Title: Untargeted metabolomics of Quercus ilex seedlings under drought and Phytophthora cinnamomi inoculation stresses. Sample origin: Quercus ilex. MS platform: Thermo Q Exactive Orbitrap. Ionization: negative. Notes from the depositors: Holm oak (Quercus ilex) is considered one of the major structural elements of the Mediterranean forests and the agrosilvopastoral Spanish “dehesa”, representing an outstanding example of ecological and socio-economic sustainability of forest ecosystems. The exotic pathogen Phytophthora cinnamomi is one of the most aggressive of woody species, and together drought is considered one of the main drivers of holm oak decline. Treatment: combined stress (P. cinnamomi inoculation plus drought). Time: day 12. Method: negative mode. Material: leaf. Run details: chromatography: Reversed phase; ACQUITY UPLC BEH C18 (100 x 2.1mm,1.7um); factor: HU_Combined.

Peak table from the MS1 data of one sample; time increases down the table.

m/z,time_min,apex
479.214,7.33,7.5e5
625.286,7.34,6.3e6
633.259,7.34,2.1e6
601.229,7.34,1.5e6
693.278,7.34,7.4e5
663.263,7.34,2.3e6
731.252,7.34,7.2e5
611.270,7.35,8.3e5
112.982,7.35,3.3e6
575.195,7.36,3.8e6
551.271,7.36,1.0e6
559.180,7.36,9.4e5
407.301,7.37,2.9e6
243.160,7.37,5.9e6
112.982,7.37,2.8e6
475.289,7.38,9.9e5
311.148,7.38,7.4e5
463.255,7.38,2.4e6
597.292,7.39,2.4e6
112.981,7.39,2.4e6
112.989,7.39,2.5e6
531.242,7.39,1.3e6
475.218,7.39,1.1e6
627.188,7.39,1.1e6
445.208,7.40,4.3e6
110.976,7.40,3.6e6
543.185,7.40,2.7e6
389.182,7.40,1.6e6
469.229,7.40,1.6e6
481.185,7.40,1.3e6
577.159,7.40,1.2e6
656.337,7.40,9.1e5
635.326,7.40,8.1e5
333.138,7.40,2.3e6
223.098,7.40,1.0e6
599.213,7.40,9.9e5
567.243,7.40,8.1e5
112.992,7.41,8.6e5
535.276,7.41,1.5e6
415.161,7.41,1.2e6
489.234,7.41,9.2e5
535.202,7.42,1.3e6
501.234,7.42,7.5e5
633.258,7.43,2.0e6
613.286,7.43,1.2e6
112.982,7.44,2.8e6
545.200,7.44,6.2e6
575.195,7.44,4.4e6
483.200,7.44,4.0e6
510.219,7.44,1.1e6
379.270,7.44,7.8e5
579.175,7.45,4.7e6
489.268,7.45,2.4e6
629.204,7.45,2.1e6
613.188,7.45,1.4e6
495.187,7.45,1.2e6
617.317,7.45,2.1e6
565.159,7.45,1.4e6
461.203,7.45,1.3e6
199.134,7.45,8.7e5
112.982,7.46,2.5e6
421.281,7.46,1.6e6
165.092,7.46,1.4e6
643.277,7.46,1.2e6
291.121,7.46,1.5e6
255.160,7.46,1.1e6
327.145,7.47,1.1e6
441.138,7.47,3.4e6
551.250,7.47,3.4e6
569.354,7.47,2.6e6
581.260,7.47,1.5e6
179.108,7.47,8.8e5
685.380,7.47,8.2e5
445.244,7.48,3.3e6
405.286,7.48,3.1e6
513.231,7.48,1.2e6
611.307,7.48,3.4e6
565.250,7.48,2.4e6
253.106,7.48,1.8e6
547.239,7.48,1.4e6
473.273,7.48,1.1e6
637.342,7.48,1.0e6
543.244,7.48,9.6e5
469.229,7.48,8.7e5
321.093,7.48,8.6e5
570.357,7.49,8.0e5
297.077,7.49,1.6e6
507.224,7.49,9.9e5
509.239,7.49,7.3e5
655.333,7.50,4.4e6
110.976,7.50,3.8e6
112.982,7.50,3.1e6
411.070,7.50,2.4e6
593.130,7.50,7.7e5
101.934,7.51,2.4e6
639.245,7.51,9.8e5
91.004,7.51,4.9e6
112.982,7.51,2.7e6
228.160,7.51,8.8e5
559.276,7.53,2.9e6
379.270,7.53,9.2e5
627.264,7.53,9.0e5
599.213,7.53,8.3e5
531.243,7.53,7.5e5
467.192,7.55,1.0e6
99.926,7.55,8.3e5
577.286,7.55,6.3e6
110.976,7.55,3.6e6
645.274,7.55,1.3e6
463.255,7.55,9.9e5
547.239,7.56,2.7e6
611.307,7.56,2.7e6
479.156,7.56,1.5e6
459.224,7.56,8.0e5
795.287,7.56,2.1e6
537.234,7.57,7.6e5
112.982,7.58,2.9e6
749.133,7.58,2.3e6
567.243,7.58,1.2e6
473.273,7.58,2.8e6
225.113,7.58,1.8e6
501.162,7.58,1.7e6
613.192,7.58,1.4e6
475.289,7.58,1.1e6
755.162,7.58,8.1e5
545.200,7.59,1.5e6
443.229,7.59,1.0e6
667.222,7.59,2.1e6
315.181,7.59,9.3e5
579.175,7.59,8.9e5
447.223,7.60,1.9e6
483.201,7.60,9.1e5
110.976,7.60,3.9e6
643.276,7.60,8.8e5
685.380,7.61,9.5e5
483.224,7.62,1.2e6
405.213,7.63,9.5e5
267.124,7.63,3.8e6
537.216,7.63,7.7e5
469.229,7.64,2.7e6
91.004,7.64,5.0e6
461.203,7.64,2.9e6
445.244,7.65,2.2e6
110.976,7.66,4.1e6
509.166,7.66,7.9e5
689.281,7.67,7.6e5
575.250,7.67,7.5e5
637.211,7.68,3.0e6
463.255,7.69,1.1e6
475.218,7.69,8.7e5
577.286,7.70,2.6e6
443.229,7.72,8.7e5
567.338,7.73,1.8e6
209.082,7.73,1.5e6
91.004,7.74,4.6e6
561.216,7.74,3.2e6
503.250,7.74,1.0e6
537.291,7.74,9.2e5
162.020,7.75,7.8e5
495.187,7.75,2.7e6
447.223,7.75,1.5e6
477.177,7.75,1.1e6
491.232,7.75,7.9e5
545.200,7.75,7.2e5
405.286,7.76,4.6e6
473.273,7.76,3.1e6
435.224,7.76,1.0e6
112.982,7.76,3.2e6
799.188,7.77,7.4e5
269.176,7.77,4.0e6
561.197,7.78,2.3e6
675.190,7.78,1.0e6
493.209,7.78,8.8e5
629.184,7.78,7.7e5
173.118,7.78,4.9e6
607.203,7.78,3.9e6
549.255,7.78,3.7e6
361.187,7.78,2.4e6
241.106,7.78,1.1e6
513.231,7.80,1.4e6
461.239,7.80,2.7e6
637.212,7.80,1.6e6
569.202,7.80,1.4e6
215.129,7.80,1.2e6
727.258,7.81,1.1e6
537.291,7.81,8.4e5
112.982,7.82,3.2e6
112.982,7.82,3.0e6
529.226,7.82,9.5e5
102.957,7.82,1.0e6
551.271,7.82,9.3e5
597.292,7.82,8.4e5
517.265,7.83,9.1e5
469.229,7.83,1.7e6
248.950,7.83,7.5e5
91.004,7.84,5.3e6
601.323,7.84,3.4e6
567.338,7.85,2.7e6
611.247,7.85,2.4e6
695.251,7.85,1.4e6
635.327,7.85,9.2e5
645.222,7.85,8.5e5
215.010,7.85,5.1e6
679.235,7.85,7.6e5
739.167,7.86,3.0e6
493.208,7.86,2.7e6
114.990,7.86,1.9e6
603.339,7.87,1.1e6
477.177,7.88,1.9e6
110.976,7.88,4.2e6
520.910,7.89,4.8e6
495.187,7.90,2.4e6
555.223,7.90,2.1e6
601.229,7.90,1.1e6
615.245,7.90,3.0e6
406.289,7.91,7.9e5
517.229,7.92,1.6e6
521.224,7.93,1.3e6
481.229,7.93,2.3e6
791.144,7.93,1.5e6
677.151,7.94,3.4e6
615.302,7.94,1.7e6
110.976,7.94,4.1e6
695.401,7.94,7.6e5
445.244,7.95,6.2e6
513.231,7.95,9.2e5
477.234,7.95,2.0e6
645.274,7.95,7.4e5
577.286,7.96,4.1e6
475.289,7.96,6.5e6
493.247,7.96,1.6e6
91.004,7.97,4.4e6
739.167,7.97,3.7e6
481.208,7.97,2.4e6
563.307,7.97,1.3e6
479.156,7.97,1.2e6
613.323,7.97,7.2e5
691.297,7.97,2.1e6
519.185,7.98,2.1e6
565.190,7.98,1.8e6
273.207,7.98,1.0e6
497.202,7.98,1.0e6
403.197,7.98,9.3e5
91.004,8.00,5.1e6
483.224,8.00,1.3e6
110.976,8.00,4.5e6
193.087,8.00,2.4e6
307.080,8.00,1.0e6
305.082,8.00,8.4e5
112.982,8.02,3.2e6
555.223,8.02,1.8e6
249.111,8.03,1.5e6
601.229,8.03,9.1e5
443.229,8.03,8.6e5
99.926,8.04,8.6e5
101.934,8.04,2.5e6
327.218,8.05,4.8e6
310.163,8.05,1.5e6
475.289,8.06,3.5e6
443.192,8.06,1.8e6
601.323,8.06,1.7e6
739.167,8.06,1.1e6
493.248,8.06,1.0e6
110.976,8.07,4.5e6
639.338,8.07,1.1e6
549.255,8.07,7.5e5
91.004,8.07,4.4e6
221.947,8.07,3.0e6
99.926,8.07,8.1e5
695.401,8.09,4.0e6
763.389,8.09,1.5e6
112.982,8.12,3.2e6
597.198,8.12,1.3e6
841.459,8.12,8.8e5
110.976,8.12,4.6e6
529.265,8.13,9.3e5
117.929,8.14,2.8e6
445.244,8.15,4.2e6
629.279,8.16,8.8e5
91.004,8.16,4.6e6
561.292,8.16,4.2e6
101.934,8.16,2.4e6
110.976,8.17,4.4e6
112.982,8.17,3.3e6
669.386,8.19,8.1e5
102.957,8.19,1.2e6
251.129,8.19,1.1e6
110.976,8.21,4.5e6
101.934,8.21,2.6e6
91.004,8.22,4.6e6
781.177,8.22,6.5e6
553.359,8.22,2.1e6
477.213,8.23,1.8e6
719.313,8.23,1.4e6
112.982,8.23,3.5e6
112.982,8.23,3.5e6
101.934,8.23,2.7e6
78.959,8.23,2.4e6
443.229,8.23,1.3e6
473.273,8.24,2.0e6
695.251,8.24,7.2e5
405.286,8.25,6.1e6
627.263,8.25,3.0e6
611.247,8.25,8.6e5
577.286,8.26,1.5e6
112.982,8.26,3.3e6
102.957,8.26,1.1e6
711.396,8.27,4.1e6
779.384,8.27,1.2e6
601.323,8.27,1.6e6
112.982,8.29,3.5e6
407.301,8.29,1.3e6
114.990,8.30,2.1e6
101.934,8.30,2.7e6
575.271,8.31,8.0e5
101.934,8.32,2.9e6
151.040,8.32,1.6e6
399.236,8.32,1.2e6
91.004,8.33,4.8e6
553.359,8.33,2.1e6
895.170,8.33,1.1e6
551.344,8.33,1.7e6
779.330,8.33,8.7e5
229.144,8.33,8.4e5
561.292,8.33,7.5e5
761.373,8.34,4.4e6
549.255,8.34,8.4e5
329.233,8.34,4.4e6
641.260,8.34,1.1e6
579.302,8.35,2.5e6
747.373,8.35,1.3e6
77.270,8.35,9.0e5
781.347,8.36,2.1e6
831.376,8.36,1.2e6
685.373,8.36,8.3e5
563.307,8.36,1.1e6
327.218,8.36,8.5e5
473.273,8.38,2.2e6
599.307,8.38,7.4e5
671.307,8.38,9.1e5
359.280,8.39,8.4e5
112.982,8.40,3.3e6
99.926,8.40,9.9e5
535.239,8.41,3.3e6
483.245,8.42,7.3e5
101.934,8.43,3.2e6
239.077,8.44,7.4e5
112.981,8.44,3.4e6
101.934,8.45,3.2e6
227.165,8.45,2.7e6
363.275,8.45,1.1e6
239.129,8.46,1.4e6
445.244,8.46,1.3e6
118.927,8.46,8.1e5
91.004,8.47,4.5e6
102.957,8.47,1.2e6
857.454,8.47,7.4e5
553.359,8.47,2.5e6
112.982,8.48,3.2e6
78.959,8.48,2.3e6
99.926,8.48,9.7e5
541.265,8.50,2.1e6
577.286,8.50,2.6e6
112.981,8.51,3.2e6
287.223,8.52,2.4e6
579.302,8.52,9.7e5
389.291,8.53,1.3e6
101.934,8.53,3.1e6
99.926,8.53,9.3e5
555.281,8.54,2.3e6
443.229,8.54,7.3e5
112.982,8.55,3.4e6
102.957,8.55,1.2e6
91.004,8.55,4.3e6
551.343,8.56,4.2e6
543.281,8.56,1.2e6
619.331,8.56,1.1e6
559.276,8.59,1.4e6
114.934,8.59,1.3e6
112.982,8.59,3.4e6
255.106,8.59,1.1e6
99.926,8.59,9.9e5
937.181,8.59,9.8e5
823.188,8.60,6.0e6
541.265,8.61,7.8e5
293.176,8.62,5.0e6
91.004,8.62,4.4e6
361.163,8.62,8.7e5
543.281,8.63,4.9e6
447.260,8.63,1.3e6
101.934,8.64,3.3e6
669.311,8.64,1.8e6
311.186,8.64,1.0e6
695.401,8.65,1.3e6
99.926,8.65,1.0e6
555.244,8.65,9.5e5
575.271,8.66,1.0e6
99.926,8.68,1.1e6
391.306,8.68,6.4e6
535.276,8.68,1.3e6
